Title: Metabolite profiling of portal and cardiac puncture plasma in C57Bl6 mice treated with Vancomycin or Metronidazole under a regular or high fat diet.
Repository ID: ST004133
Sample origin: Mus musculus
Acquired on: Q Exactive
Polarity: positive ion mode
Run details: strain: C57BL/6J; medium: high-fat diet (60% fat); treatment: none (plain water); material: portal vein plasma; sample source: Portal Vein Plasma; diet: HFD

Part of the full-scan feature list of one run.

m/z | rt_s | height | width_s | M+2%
173.077 | 52 | 3.4e5 | 14 | -
184.984 | 53 | 4.0e5 | 67 | -
171.148 | 53 | 6.1e5 | 1 | -
135.101 | 54 | 3.3e5 | 5 | -
171.148 | 55 | 6.0e5 | 3 | -
130.060 | 55 | 5.0e5 | 14 | -
173.077 | 55 | 3.7e5 | 6 | -
171.148 | 57 | 6.1e5 | 4 | -
74.096 | 58 | 9.7e5 | 30 | -
130.061 | 58 | 4.7e5 | 2 | -
177.038 | 59 | 3.7e5 | 6 | -
194.065 | 59 | 2.9e5 | 6 | -
79.021 | 59 | 1.2e6 | 2 | -
79.021 | 60 | 1.2e6 | 4 | -
266.031 | 60 | 1.8e5 | 7 | -
223.073 | 62 | 5.4e5 | 5 | 5
206.047 | 62 | 2.1e5 | 5 | -
135.101 | 63 | 3.2e5 | 11 | -
250.036 | 63 | 1.1e6 | 7 | 4
211.111 | 64 | 2.1e5 | 7 | -
250.986 | 65 | 1.3e6 | 16 | -
369.349 | 67 | 1.2e6 | 6 | -
168.122 | 69 | 4.2e5 | 48 | -
135.101 | 69 | 3.0e5 | 17 | -
473.954 | 72 | 1.7e5 | 6 | -
241.002 | 72 | 6.3e5 | 7 | -
195.122 | 72 | 2.7e6 | 71 | 1
79.021 | 72 | 1.1e6 | 8 | -
239.147 | 72 | 9.4e5 | 74 | -
212.148 | 73 | 2.0e5 | 69 | -
144.981 | 73 | 2.5e5 | 6 | -
146.979 | 73 | 1.9e5 | 5 | -
256.174 | 76 | 4.0e5 | 73 | -
151.096 | 76 | 1.8e6 | 51 | -
296.043 | 78 | 4.3e5 | 5 | -
85.039 | 78 | 2.6e5 | 27 | -
173.077 | 78 | 2.4e5 | 10 | -
130.060 | 78 | 6.0e5 | 19 | -
85.039 | 79 | 2.8e5 | 6 | -
79.021 | 80 | 1.1e6 | 6 | -
116.984 | 80 | 3.9e5 | 2 | -
217.103 | 81 | 2.9e5 | 10 | -
116.984 | 82 | 6.5e5 | 2 | -
312.885 | 83 | 7.7e5 | 6 | -
506.790 | 83 | 4.2e5 | 6 | -
308.889 | 83 | 2.6e5 | 6 | -
314.883 | 83 | 2.6e5 | 6 | -
140.106 | 83 | 2.4e5 | 63 | -
409.837 | 83 | 2.3e5 | 6 | -
510.786 | 83 | 2.1e5 | 6 | -
116.984 | 84 | 7.5e5 | 4 | -
508.788 | 84 | 4.1e5 | 6 | -
504.792 | 84 | 2.2e5 | 6 | -
283.173 | 84 | 1.8e5 | 77 | -
310.887 | 84 | 7.6e5 | 6 | -
407.839 | 84 | 1.6e5 | 6 | -
114.986 | 84 | 7.5e5 | 6 | -
300.199 | 87 | 3.9e5 | 76 | -
74.096 | 89 | 4.9e5 | 11 | -
768.569 | 90 | 5.4e5 | 6 | -
311.219 | 90 | 3.0e5 | 6 | -
696.587 | 90 | 2.4e5 | 6 | -
79.021 | 90 | 4.2e5 | 1 | -
76.733 | 90 | 3.6e5 | 2 | -
706.606 | 90 | 2.1e5 | 6 | -
277.214 | 90 | 3.6e5 | 11 | -
295.224 | 91 | 1.1e6 | 7 | -
758.213 | 91 | 1.8e5 | 4 | 52
383.328 | 91 | 8.3e5 | 14 | -
76.733 | 91 | 4.4e5 | 4 | -
243.209 | 91 | 3.3e5 | 6 | -
687.565 | 91 | 3.1e5 | 6 | 15
784.564 | 91 | 1.8e5 | 6 | -
367.333 | 91 | 1.1e6 | 8 | -
319.224 | 91 | 8.9e5 | 6 | 3
736.581 | 91 | 4.9e5 | 6 | -
293.209 | 91 | 3.9e5 | 6 | -
149.132 | 91 | 2.6e5 | 7 | -
76.732 | 91 | 2.4e5 | 4 | -
76.845 | 91 | 2.2e5 | 6 | -
673.585 | 91 | 2.0e5 | 6 | -
203.178 | 91 | 1.6e5 | 6 | -
666.613 | 92 | 9.3e5 | 7 | -
776.224 | 92 | 5.9e5 | 3 | 58
79.021 | 92 | 4.2e5 | 2 | -
684.196 | 92 | 3.2e5 | 4 | 41
754.590 | 92 | 2.7e5 | 6 | -
708.505 | 92 | 2.5e5 | 4 | -
279.193 | 92 | 3.2e5 | 6 | -
638.566 | 92 | 2.3e5 | 4 | -
662.566 | 92 | 2.1e5 | 5 | -
219.209 | 92 | 2.0e5 | 7 | -
144.981 | 92 | 1.9e5 | 1 | -
532.436 | 92 | 1.1e6 | 5 | 5
702.206 | 92 | 9.6e5 | 3 | 48
610.179 | 92 | 5.1e5 | 4 | 40
636.551 | 92 | 4.7e5 | 5 | -
634.535 | 92 | 4.3e5 | 4 | -
515.410 | 92 | 4.3e5 | 5 | -
175.147 | 92 | 3.9e5 | 7 | -
660.551 | 92 | 3.5e5 | 5 | -
147.116 | 92 | 3.3e5 | 7 | -
688.596 | 92 | 3.1e5 | 7 | -
384.331 | 92 | 2.7e5 | 13 | -
698.602 | 92 | 2.6e5 | 4 | -
351.214 | 92 | 2.5e5 | 6 | -
301.214 | 92 | 2.3e5 | 5 | -
257.224 | 92 | 1.8e5 | 6 | -
684.548 | 92 | 1.8e5 | 4 | -
536.162 | 93 | 1.3e6 | 3 | 29
658.535 | 93 | 5.8e5 | 5 | -
680.474 | 93 | 1.9e6 | 5 | 13
621.305 | 93 | 5.3e5 | 4 | -
682.534 | 93 | 1.7e5 | 6 | -
628.189 | 93 | 1.3e6 | 3 | 37
638.332 | 93 | 6.9e5 | 4 | 9
219.173 | 93 | 3.2e5 | 6 | -
659.539 | 93 | 2.7e5 | 5 | -
516.424 | 93 | 2.2e5 | 5 | -
738.595 | 93 | 2.0e5 | 5 | -
488.391 | 94 | 2.2e5 | 7 | -
610.535 | 94 | 2.0e5 | 4 | -
447.344 | 94 | 5.7e5 | 5 | -
371.098 | 94 | 1.4e6 | 4 | 18
576.461 | 94 | 2.5e5 | 3 | -
391.281 | 95 | 9.7e5 | 5 | -
554.172 | 95 | 9.4e5 | 3 | 35
419.313 | 95 | 6.0e5 | 5 | -
423.344 | 95 | 3.6e5 | 5 | -
371.313 | 95 | 2.2e5 | 6 | -
409.181 | 95 | 1.9e5 | 4 | -
637.300 | 95 | 1.6e6 | 5 | -
223.062 | 95 | 6.6e5 | 4 | -
531.271 | 95 | 6.3e5 | 4 | -
548.298 | 95 | 4.7e5 | 4 | -
682.357 | 95 | 3.2e5 | 5 | -
445.117 | 95 | 2.9e5 | 5 | -
393.203 | 95 | 2.7e5 | 4 | -
431.376 | 95 | 8.4e5 | 5 | -
480.154 | 95 | 2.3e5 | 3 | 27
344.225 | 95 | 1.8e5 | 73 | -
463.127 | 96 | 4.0e5 | 3 | 23
363.250 | 96 | 4.1e5 | 4 | -
745.509 | 96 | 3.1e5 | 4 | -
202.016 | 96 | 2.8e5 | 3 | -
190.070 | 96 | 1.7e5 | 3 | -
420.329 | 96 | 7.5e5 | 4 | -
475.375 | 96 | 4.6e5 | 4 | -
297.080 | 96 | 4.0e5 | 4 | -
377.226 | 96 | 3.8e5 | 4 | -
461.396 | 96 | 3.3e5 | 4 | -
474.376 | 96 | 3.2e5 | 4 | -
407.349 | 96 | 2.6e5 | 4 | -
469.363 | 96 | 1.8e5 | 3 | -
636.442 | 96 | 1.6e5 | 3 | -
279.230 | 96 | 6.9e5 | 11 | -
172.114 | 97 | 1.3e6 | 5 | -
460.360 | 97 | 5.3e5 | 4 | -
446.344 | 97 | 5.0e5 | 4 | -
746.498 | 97 | 4.2e5 | 3 | -
403.230 | 97 | 4.0e5 | 3 | -
353.118 | 97 | 2.9e5 | 4 | -
447.381 | 97 | 2.8e5 | 4 | -
405.370 | 97 | 2.7e5 | 4 | -
443.334 | 97 | 2.1e5 | 4 | -
431.349 | 97 | 6.4e5 | 4 | -
558.396 | 97 | 2.9e5 | 4 | -
437.284 | 97 | 2.9e5 | 3 | -
788.280 | 97 | 2.0e5 | 3 | -
544.381 | 97 | 2.0e5 | 4 | -
530.366 | 97 | 7.3e5 | 3 | -
723.422 | 97 | 3.1e5 | 3 | -
477.391 | 97 | 2.8e5 | 6 | -
130.060 | 97 | 2.3e5 | 5 | -
415.302 | 97 | 2.5e6 | 3 | 3
279.157 | 97 | 9.8e5 | 3 | -
149.022 | 97 | 8.8e5 | 4 | -
397.292 | 97 | 5.2e5 | 4 | -
732.482 | 97 | 4.0e5 | 4 | -
205.085 | 97 | 3.3e5 | 3 | -
345.254 | 97 | 2.0e5 | 3 | -
304.246 | 97 | 1.8e5 | 4 | -
430.313 | 98 | 9.1e5 | 3 | -
418.313 | 98 | 6.0e5 | 3 | -
413.287 | 98 | 5.8e5 | 3 | -
532.381 | 98 | 5.1e5 | 4 | -
281.245 | 98 | 5.0e5 | 6 | -
668.250 | 98 | 3.2e5 | 3 | -
251.045 | 98 | 3.1e5 | 3 | -
395.204 | 98 | 1.7e5 | 3 | -
467.224 | 98 | 1.7e5 | 3 | -
220.135 | 98 | 1.7e5 | 3 | -
172.169 | 98 | 1.6e5 | 3 | -
506.236 | 98 | 1.6e6 | 3 | -
404.298 | 98 | 1.3e6 | 3 | -
182.080 | 98 | 1.2e6 | 3 | -
704.451 | 98 | 1.1e6 | 3 | 11
299.256 | 98 | 7.7e5 | 5 | -
556.271 | 98 | 6.9e5 | 3 | -
387.271 | 98 | 5.9e5 | 3 | -
